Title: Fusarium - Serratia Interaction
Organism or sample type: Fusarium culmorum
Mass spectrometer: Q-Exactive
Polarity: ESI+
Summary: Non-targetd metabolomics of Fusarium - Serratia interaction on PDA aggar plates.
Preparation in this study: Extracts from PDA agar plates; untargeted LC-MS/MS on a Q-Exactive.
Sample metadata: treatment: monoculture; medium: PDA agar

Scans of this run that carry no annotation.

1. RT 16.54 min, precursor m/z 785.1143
82.0750:7;258.8878:6;265.7446:6;612.9033:6;635.4555:6;710.0678:11;722.0743:10;739.0858:7;753.0905:64;785.1138:100

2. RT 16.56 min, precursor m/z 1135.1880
135.8797:2;181.1800:2;184.0989:2;531.0688:17;547.0638:3;548.0714:100;549.0787:7;561.0760:2;579.0903:58;662.2448:2

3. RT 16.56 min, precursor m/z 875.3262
96.9823:1;98.0064:1;195.8595:1;238.1440:1;494.1411:2;531.0670:12;548.0720:100;549.0793:8;561.0785:5;579.0901:69

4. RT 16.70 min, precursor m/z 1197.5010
104.9057:5;155.8473:5;159.9106:5;203.0525:100;374.3342:6;532.6293:7;548.0734:37;579.0898:35;641.4031:82;1156.1161:6

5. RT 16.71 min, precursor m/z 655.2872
142.9386:100;276.3280:2;457.3006:3;535.3394:15;655.2880:49

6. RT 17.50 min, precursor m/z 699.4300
123.0534:2;123.0809:2;164.9203:2;196.0584:5;279.0950:7;303.2685:10;307.0903:11;324.1165:43;398.3038:15;699.4243:100

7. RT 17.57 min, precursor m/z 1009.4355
294.0496:67;467.3134:100;547.0982:2;548.1035:2;565.1110:27

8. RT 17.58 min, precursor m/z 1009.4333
294.0495:60;467.3131:100;547.1005:1;565.1100:27

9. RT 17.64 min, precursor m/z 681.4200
142.9388:35;147.8663:2;174.9970:2;338.6545:3;553.3599:17;613.2757:10;640.2974:3;681.4203:100

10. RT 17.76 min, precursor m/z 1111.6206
81.0701:2;95.0857:2;123.1168:5;267.2107:5;309.2577:20;321.2596:2;401.3206:2;419.3316:2;437.3414:14;517.2985:100

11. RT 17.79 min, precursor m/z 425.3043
83.0857:67;95.0856:33;107.0856:34;173.0963:100;191.1066:58;265.1585:59;283.1692:82;301.1790:49;407.2940:66;425.2983:87

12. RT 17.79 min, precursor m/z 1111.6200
95.0855:4;107.0856:3;123.1168:5;267.2120:3;309.2571:22;335.2726:5;401.3207:4;419.3300:5;437.3402:14;517.2983:100
